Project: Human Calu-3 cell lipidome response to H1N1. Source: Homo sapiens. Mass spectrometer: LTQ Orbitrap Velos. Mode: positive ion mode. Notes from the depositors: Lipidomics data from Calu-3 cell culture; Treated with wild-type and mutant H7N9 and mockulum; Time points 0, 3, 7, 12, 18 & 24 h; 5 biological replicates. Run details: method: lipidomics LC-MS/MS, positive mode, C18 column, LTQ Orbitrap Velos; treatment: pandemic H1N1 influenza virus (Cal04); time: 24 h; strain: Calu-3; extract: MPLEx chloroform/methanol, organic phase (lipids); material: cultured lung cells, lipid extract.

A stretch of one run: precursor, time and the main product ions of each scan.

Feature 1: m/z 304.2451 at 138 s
286.1455|100.00 287.1877|85.01
258.2050|46.19 276.9331|25.95
228.1809|18.91 233.0259|17.65
244.1008|14.37 262.8966|12.90
201.9162|11.47 205.8495|10.22
133.1684|8.32 262.2238|8.23
223.1902|5.66 196.2133|5.17
131.0305|4.50

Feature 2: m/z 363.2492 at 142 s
247.0653|100.00 265.1307|26.27
99.1033|22.53 149.0484|16.14
345.1627|9.05 346.1096|3.60

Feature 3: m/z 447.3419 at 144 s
431.0034|100.00 289.1744|75.44
141.0557|65.58 307.2676|52.49
428.9994|19.10 429.8361|15.71
349.1523|10.25 288.2993|9.03
149.0240|8.09 167.0256|7.37
300.9659|6.52 402.3375|6.22
358.8869|4.94 374.9338|3.92
309.1990|3.71 269.1046|3.53
342.9397|3.34 376.1556|3.13

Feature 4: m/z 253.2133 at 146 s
229.9208|100.00 239.9160|27.64
253.2130|17.07 211.9099|9.03
95.0843|3.28 235.2030|3.20

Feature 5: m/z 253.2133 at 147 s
235.1030|100.00 217.1755|25.56
207.0667|13.93 197.0655|12.90
193.1016|8.01 177.1069|7.80
225.1447|7.65 235.8807|7.48
211.8805|7.44 175.0215|6.87
109.0082|6.37 149.1785|5.15
155.2040|4.93 183.0744|4.30
165.1685|4.22 179.0143|3.59
195.0710|3.02

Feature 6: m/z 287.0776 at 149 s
177.0367|100.00 269.3062|12.05
270.3139|11.80

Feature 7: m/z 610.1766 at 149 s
355.0656|100.00 221.0816|28.25
285.0063|25.44 149.0429|16.20
281.0477|14.55 299.0579|13.27
400.9783|11.87 239.0919|11.72
415.0328|9.14 418.9886|6.87
266.9962|6.02 344.9734|4.34
167.0534|3.09

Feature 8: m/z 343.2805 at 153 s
325.1803|100.00 240.1594|51.46
315.1458|29.81 231.0066|28.20
243.0327|25.76 326.3148|21.89
297.1019|17.35 118.9882|14.36
281.1305|11.78 298.1963|10.99
171.1473|9.97 285.0876|9.94
333.9443|9.55 283.1227|9.06
282.2714|8.16 210.8684|6.98
271.0614|6.92 225.0685|6.16
212.9179|6.09 185.1081|5.19
199.0080|4.95 215.1323|4.58
227.1493|4.46 302.0043|4.37
253.0084|4.32 299.3133|4.25
311.1208|4.08 308.0671|4.06

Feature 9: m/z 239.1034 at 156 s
221.0672|100.00 133.0921|30.22
193.0793|15.55 211.1852|11.88
177.1900|10.14 179.1958|9.39
151.1602|8.54 203.1518|7.28
175.1891|7.09 181.0750|7.06
161.1077|5.79 183.1354|5.25
209.2278|4.94 158.9699|4.38
83.1074|4.28 212.0718|3.73
91.1279|3.36 178.0140|3.26

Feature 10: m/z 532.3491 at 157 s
375.1679|100.00 431.2294|80.47
487.2910|28.52 532.3491|5.03
319.1055|3.61

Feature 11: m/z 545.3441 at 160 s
527.2873|100.00 528.2734|57.76
405.0765|26.54 536.3419|24.80
481.5016|23.21 545.3382|20.12
515.0916|17.14 430.2713|16.71
508.0797|15.73 517.0807|15.03
370.3205|14.71 526.3123|14.42
518.9566|13.92 502.5368|13.62
433.2439|11.05 510.3299|10.60
533.8208|10.59 400.0928|10.53
480.2188|10.23 380.3877|9.86
513.3854|9.81 343.1189|9.52
473.9569|9.42 324.1783|9.30
464.4734|9.10 310.3412|8.51
414.1535|8.25 484.3554|8.20

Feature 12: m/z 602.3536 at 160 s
487.3246|100.00 584.4656|39.65
567.4996|18.60 585.4764|17.22
431.2930|13.45 414.2678|12.83
566.5362|8.65 583.4368|7.60
557.2894|5.90 592.4335|4.90
454.5357|4.67 415.2881|4.38
213.1381|4.00 407.3531|4.00
488.0609|3.86 574.2474|3.30

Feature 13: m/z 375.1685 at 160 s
319.1057|100.00 375.1680|55.18
263.0439|47.56

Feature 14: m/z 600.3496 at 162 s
583.4147|100.00 544.3054|74.46
582.3751|60.30 495.5452|21.64
591.5383|16.72 589.7808|16.60
491.1065|11.32 432.2745|10.37
487.4632|9.06 526.2110|8.54
516.3246|8.34 369.1885|8.26
259.1186|7.76 488.2715|7.70
543.2976|6.84 204.1929|6.22
564.3016|6.01 434.9814|5.93
466.1963|5.77 380.1184|5.48
440.4344|5.36 597.1082|5.26
305.2520|5.23 523.3817|5.18
584.2064|4.97 265.2675|4.94
467.2291|4.84 267.0513|4.76

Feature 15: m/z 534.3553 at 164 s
377.1737|100.00 433.2354|98.58
376.1714|75.00 489.2974|43.19
432.2317|41.82 375.1685|16.96
534.3534|7.98 488.2955|7.55
114.0901|3.59 320.1097|3.58
263.0330|3.16

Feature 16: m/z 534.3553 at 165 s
489.3055|100.00 433.2511|17.30
488.3587|15.31 432.2137|9.16

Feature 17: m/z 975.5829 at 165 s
488.3258|100.00 489.3195|54.20
487.3112|53.91 376.1552|51.07
432.2359|47.78 375.1421|45.41
431.2635|34.57 377.1434|20.79
433.2330|18.74 319.0861|11.33
320.1653|8.69 263.1275|4.58
264.0605|4.23

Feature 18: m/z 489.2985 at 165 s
377.1736|100.00 376.1714|57.91
320.1089|22.24 321.1115|19.96
375.1688|9.34 433.2338|8.66
319.1059|4.60

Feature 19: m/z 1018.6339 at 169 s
1000.6083|100.00 1001.5352|73.68
533.0480|33.28 974.6075|30.05
975.6096|20.90 983.5640|18.14
959.5286|15.71 978.4087|14.76
957.5653|14.00 985.8682|13.88
982.7418|13.78 571.2925|12.96
825.7271|10.80 864.6331|10.24
661.9260|9.38 569.2499|9.06
869.3468|8.99 638.6929|7.97
942.7064|7.87 520.3319|7.51
775.9833|7.45 962.5078|7.40
840.2682|7.40 225.1037|7.30
801.4773|7.11 692.7880|7.03
988.3510|6.96 766.2810|6.93

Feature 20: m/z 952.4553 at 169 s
934.6335|100.00 935.6630|94.58
916.1154|57.08 929.4163|56.01
917.3998|34.52 896.5221|31.91
897.4730|31.76 631.5100|24.66
906.0697|24.66 704.4408|24.56
499.4714|23.07 725.5986|22.88
891.3053|21.52 854.6177|20.87
348.1085|20.85 709.5927|19.95
925.0688|18.75 754.4050|18.21
847.2517|16.59 907.5828|16.43
305.1122|16.15 927.0784|15.42
888.4917|15.27 594.6326|15.05
931.1364|14.86 460.3359|14.76
575.2126|14.56 767.6520|14.53

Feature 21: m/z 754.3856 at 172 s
268.1459|100.00 736.7112|65.97
735.6598|35.99 737.5322|32.15
613.5791|31.23 617.6317|29.93
749.4755|17.82 727.2562|15.84
656.6919|14.32 710.2251|13.57
551.5257|12.54 364.9585|9.85
718.5790|9.84 719.4554|9.72
580.3823|9.55 436.3394|9.02
650.1068|8.53 641.3519|8.17
586.4482|8.10 511.5064|7.97
717.1790|7.96 516.4299|7.84
695.4650|7.28 294.2742|7.26
453.2762|7.24 544.4105|7.09
583.2032|7.07 391.6527|6.95

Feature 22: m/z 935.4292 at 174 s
918.4124|100.00 901.6952|85.35
917.6393|75.78 431.3213|67.58
487.4011|61.52 926.3303|48.80
375.2558|29.13 750.7130|27.95
768.5944|27.78 636.6388|27.17
432.0699|26.78 899.8055|25.78
692.7830|25.71 879.7972|25.17
249.2213|22.72 621.6196|20.85
717.5712|20.72 916.4922|20.61
796.2678|20.56 881.6931|20.23
847.1183|18.59 830.5830|17.35
848.3849|17.18 813.4187|16.76
747.3201|16.17 890.2236|15.54
520.2216|15.38 766.4972|15.31

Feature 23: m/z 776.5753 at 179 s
758.6915|100.00 184.0572|76.90
591.5702|48.97 762.7778|20.17
740.3530|17.03 759.6273|16.24
694.4094|13.98 716.3370|11.27
741.5648|11.24 407.1316|9.93
392.0776|9.30 621.6061|9.19
385.4651|8.60 528.8387|8.39
639.5040|8.21 284.2847|8.01
583.2172|7.59 684.1718|7.40
732.4430|7.28 542.5267|6.94
430.3133|6.54 418.4421|6.39
209.1417|6.21 665.2408|6.15
510.5427|6.14 579.7825|5.96
368.4185|5.95 635.3800|5.57

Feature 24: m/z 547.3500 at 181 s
133.0844|100.00 375.1721|30.49
177.1091|24.73 431.2304|24.32
305.1364|19.55 280.2601|15.80
388.1266|9.22 230.7841|8.54
358.7368|8.24 120.1354|7.49
118.9937|7.30 106.9051|7.27
281.7387|6.88 348.0264|6.81
132.1504|6.80 151.8645|6.71

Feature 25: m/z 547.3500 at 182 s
536.3720|100.00 487.3204|72.61
529.4233|40.89 538.7451|20.95
530.4488|20.06 532.0710|9.20
531.3754|8.07 512.4760|7.04
488.3781|5.81 539.4946|5.76
305.1578|4.82 177.1544|4.69
524.8288|4.44 385.0704|4.41
532.6899|4.28 133.1236|4.18
513.7771|3.87 273.8103|3.65
537.0886|3.65 525.4666|3.61
280.3180|3.43 502.3857|3.28
309.2187|3.22 484.4016|3.20
471.0753|3.11 459.5413|3.10
340.9042|3.10

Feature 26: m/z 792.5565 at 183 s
774.6100|100.00 784.0266|44.90
775.6343|39.21 651.7835|26.15
472.9751|17.79 727.0005|16.71
716.7974|15.04 591.4963|12.85
756.4646|12.19 607.6504|11.37
729.4292|10.55 350.3473|9.75
686.9448|9.72 520.1544|8.98
693.5250|8.87 596.1943|8.82
661.5883|8.74 530.5883|8.41
762.5216|7.99 494.1820|7.75
697.3757|7.50 776.6238|6.92
636.6233|6.90 577.4050|6.84
576.5514|6.67 567.3114|6.63
241.0381|6.50 590.4478|6.49

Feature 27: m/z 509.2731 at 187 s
509.2724|100.00 262.9783|67.82
344.9806|13.09 104.9911|11.34
128.9519|9.53 453.2114|3.25

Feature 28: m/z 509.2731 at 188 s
345.0109|100.00 427.0747|66.15
453.2579|17.55 428.1018|15.17
245.9514|9.92 406.1705|9.40
416.1105|9.14 449.9014|8.65
360.9110|7.69 433.1297|7.49
431.0395|6.22 405.1676|6.11
445.4670|5.63 386.9716|5.06
269.8293|4.02 425.0875|3.82
403.7371|3.59

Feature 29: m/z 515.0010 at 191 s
186.9932|100.00 268.9953|52.54
104.9913|35.79

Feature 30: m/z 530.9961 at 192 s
226.9850|100.00 268.9950|24.51
186.9930|21.15 144.9830|16.44
104.9912|12.30 128.9516|5.47

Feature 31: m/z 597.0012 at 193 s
515.0642|100.00 552.9841|59.08
432.9274|49.66 538.8995|14.42
531.1215|4.51 464.3593|3.99
567.0930|3.60 521.0731|3.17
535.1074|3.13

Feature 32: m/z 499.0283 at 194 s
417.0008|100.00 335.0107|73.24
454.9884|26.66 482.0517|12.43
476.6711|8.15 490.5929|7.98
466.9791|7.88 268.9454|7.53
441.0605|6.87 397.2052|6.51
481.2175|6.11 393.9264|4.91
351.0540|4.87 468.2342|4.48
469.3375|4.09 493.0929|4.07
418.2132|4.05 438.2883|3.81
377.1732|3.79 413.9415|3.71
466.0240|3.69 366.0676|3.56
436.4892|3.53 283.0389|3.51
197.0787|3.48 372.8482|3.19
383.2622|3.19

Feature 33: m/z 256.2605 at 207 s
238.1187|100.00 239.0578|40.26
220.1530|11.46 186.1293|7.85
179.9430|6.88 240.1784|6.41
213.1096|6.02 171.1619|4.46
214.9391|4.45 154.0285|3.78
196.1765|3.72 116.1037|3.34
210.9274|3.29

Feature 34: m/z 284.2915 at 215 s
239.1768|100.00 267.1563|72.61
266.2289|35.23 178.1412|24.77
222.9561|11.71 224.2325|11.34
134.1239|11.05 177.0476|8.69
226.1190|8.23 213.0631|7.43
164.0813|7.30 214.1226|6.55
243.0049|6.38 212.0202|5.65
129.0685|5.56 222.0722|5.15
240.1866|5.13 256.1614|5.12
248.9779|4.74 171.0154|4.68
196.1202|4.67 164.9781|4.31
89.0825|4.13 225.2031|3.90
186.0919|3.81 275.2017|3.74
253.1291|3.63 268.0712|3.46

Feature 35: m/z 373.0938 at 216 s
357.0637|100.00 287.0034|57.52
187.0943|36.01 285.0063|14.97
111.0432|13.56 268.9925|8.98
302.1292|7.84 214.1012|7.68
303.1344|6.80 301.0900|6.25
214.0233|5.42 260.1899|5.12
341.0329|5.06 328.2018|4.84
100.1113|4.71 286.0077|4.71
172.1572|4.52 136.0591|4.46
342.1927|4.20 254.8913|4.09
135.0033|3.93 95.9025|3.59
147.0182|3.41 91.0465|3.18

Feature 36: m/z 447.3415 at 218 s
430.2140|100.00 431.0545|70.31
429.1618|40.94 141.1761|39.94
289.1545|35.74 307.1540|15.01
375.0903|10.68 288.0297|9.83
438.4041|9.39 148.9639|9.33
283.8657|7.39 442.4649|6.85
420.0959|6.79 206.9555|6.30
415.2539|5.28 316.0375|4.81
388.9554|4.75 388.1652|4.59
412.2057|4.53 245.0309|4.39
85.1091|4.03 384.3801|3.78
411.2159|3.52 314.9979|3.40
330.0650|3.25 385.1700|3.20
252.9175|3.15 403.1763|3.02

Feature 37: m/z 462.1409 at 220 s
445.0853|100.00 452.8329|24.99
395.2593|19.23 443.9580|16.42
403.1379|13.13 433.7684|7.60
427.2818|4.54 362.9719|4.37
331.0262|4.03 399.9911|3.87
341.1118|3.75 388.3463|3.34
274.0950|3.21 404.0672|3.13
409.1365|3.11

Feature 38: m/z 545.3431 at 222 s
528.2152|100.00 527.1596|69.14
341.1346|48.75 380.1265|42.50
537.1662|24.80 460.3163|19.85
209.1728|15.78 473.1717|14.01
396.0034|13.27 431.0188|13.06
485.0438|13.00 271.1870|12.46
379.1310|11.65 497.7528|10.96
414.1416|10.45 343.0502|10.12
475.0648|10.10 481.9746|10.03
415.4809|9.87 211.0213|9.73
369.0386|9.28 309.3283|9.23
305.9722|9.17 466.3300|9.14
358.1214|8.85 481.1100|8.79
357.0959|8.45 313.1281|8.15

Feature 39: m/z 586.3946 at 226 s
568.1721|100.00 523.9453|47.00
421.1072|41.28 523.1608|38.77
488.1825|29.54 495.4100|28.88
543.3414|28.88 506.1723|28.69
487.4054|28.44 501.1036|27.44
497.5214|27.42 577.4394|26.00
551.4786|25.83 569.1283|25.42
528.2178|24.83 570.1073|23.06
383.1477|20.48 457.9778|18.88
512.8910|16.98 541.8830|16.64
483.1417|16.47 531.0121|16.15
578.5087|16.13 405.0694|14.92
346.0733|14.25 455.2885|13.22
580.0952|12.61 519.2088|11.99

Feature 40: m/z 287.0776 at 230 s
177.0146|100.00 269.1271|24.15
226.9824|13.88 255.2379|11.86
270.1996|7.62 241.2999|4.27
187.0191|3.81 244.1133|3.56
147.1000|3.40 268.2849|3.03

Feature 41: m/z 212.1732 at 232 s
194.0844|100.00 142.0903|98.24
195.0242|24.98 166.1667|13.59
152.9991|11.58 176.0921|9.72
170.1705|9.31 177.2112|7.89
151.8789|7.43 141.1388|4.52
184.1432|4.28 145.8407|3.84
67.0160|3.62 109.1384|3.41

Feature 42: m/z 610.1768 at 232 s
355.0660|100.00 221.0816|29.59
285.0066|25.20 149.0433|16.35
281.0482|15.04 299.0581|13.44
239.0922|10.66 400.9791|10.32
415.0318|9.03 418.9919|5.04
266.9958|5.04 344.9742|4.09
167.0530|3.15

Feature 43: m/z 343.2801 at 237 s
231.1006|100.00 243.0730|62.99
325.1424|38.48 118.9608|36.21
326.1038|32.54 240.2678|27.44
272.9995|22.64 255.1898|14.98
285.1233|12.94 101.0654|9.03
299.0901|8.53 281.1230|8.32
327.0699|6.90 283.1794|6.88
272.1537|6.44 287.2017|6.44
269.1544|6.34 237.0224|5.90
203.0899|5.36 254.2266|4.96
214.0655|4.75 164.9782|4.59
195.0620|4.46 225.1397|4.21
280.0888|4.04 282.2372|3.98
187.1548|3.89 258.0045|3.87

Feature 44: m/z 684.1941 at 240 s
359.0237|100.00 341.0138|78.52
149.0429|59.91 221.0814|55.27
285.0062|46.73 225.0400|44.65
355.0657|32.47 400.9798|19.87
299.0584|18.32 281.0483|13.50
239.0920|12.11 167.0528|10.64
223.0603|10.60 324.9817|10.36
418.9930|10.30 435.1981|5.71
429.0808|5.44 535.9155|5.10
310.8016|4.83 189.0195|4.77
377.2697|4.72 474.8333|4.48
412.1264|4.43 531.0403|4.38
672.6278|4.24 179.0918|3.98
147.9885|3.96

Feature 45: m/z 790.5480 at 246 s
605.5962|100.00 772.4825|16.98
610.1737|10.06 583.5223|9.33
760.7894|9.11 636.7114|8.89
681.9149|5.71 704.1106|5.45
773.6127|4.10 706.0237|3.93
455.1962|3.90 633.7274|3.52
730.7045|3.37 719.9769|3.23

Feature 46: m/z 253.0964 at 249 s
235.1530|100.00 217.1427|36.74
194.9455|19.43 193.0964|18.62
197.0930|11.91 211.1031|10.23
236.1074|9.78 151.0825|8.75
225.1911|7.73 207.2535|5.21
209.2643|5.15 109.1287|5.14
169.0741|4.21 165.1902|4.12
177.1261|3.81

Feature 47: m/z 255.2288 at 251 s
237.1060|100.00 219.1025|20.36
238.0879|16.85 199.0746|15.15
195.1310|10.01 185.1050|8.29
209.1415|6.70 135.1336|5.76
141.0590|4.89 181.1669|4.19
201.1661|3.76 139.0649|3.04

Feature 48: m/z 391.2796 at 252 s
279.0718|100.00 148.9350|77.05
113.0474|27.88 261.0573|24.01
166.9387|17.48 71.0798|9.45

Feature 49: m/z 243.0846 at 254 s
225.1697|100.00 226.0744|79.05
168.0566|34.25 198.0917|29.44
183.0618|28.34 199.0874|20.97
110.0366|17.42 141.0609|15.09
195.2221|14.73 197.0613|14.73
215.1992|12.54 155.0328|11.93
127.0217|10.62 132.9593|10.02
109.0961|9.30 81.0860|8.23
152.0707|7.79 187.1848|7.28
204.9473|7.18 184.1574|5.93
158.1671|5.69 169.0259|5.66
143.0803|5.55 180.1999|5.42
139.0751|5.11 130.1104|4.00

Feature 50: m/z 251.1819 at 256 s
233.1759|100.00 117.0156|83.64
175.1257|75.24 193.1107|16.38
215.2284|10.95 135.1007|10.67
223.2773|4.41 205.2484|4.08
191.2313|4.05 149.0420|3.99
163.1077|3.94 171.0472|3.82
207.2026|3.79 189.1344|3.77
121.0614|3.40

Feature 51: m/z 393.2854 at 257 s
281.1455|100.00 375.1157|79.88
151.0249|50.34 114.1119|39.18
376.1967|33.11 333.2032|32.15
150.1139|31.25 280.1615|30.42
149.0342|26.03 279.1897|25.61
308.0249|25.49 335.1300|25.32
317.1474|20.42 297.2506|18.07
309.1582|17.71 113.1047|17.04
261.1469|14.53 223.1973|14.39
168.0443|13.67 169.0236|13.32
330.0589|12.74 361.1476|12.71
305.0271|12.41 350.1176|11.22
153.1041|11.19 357.0495|10.96
264.1792|10.70 384.7954|10.69
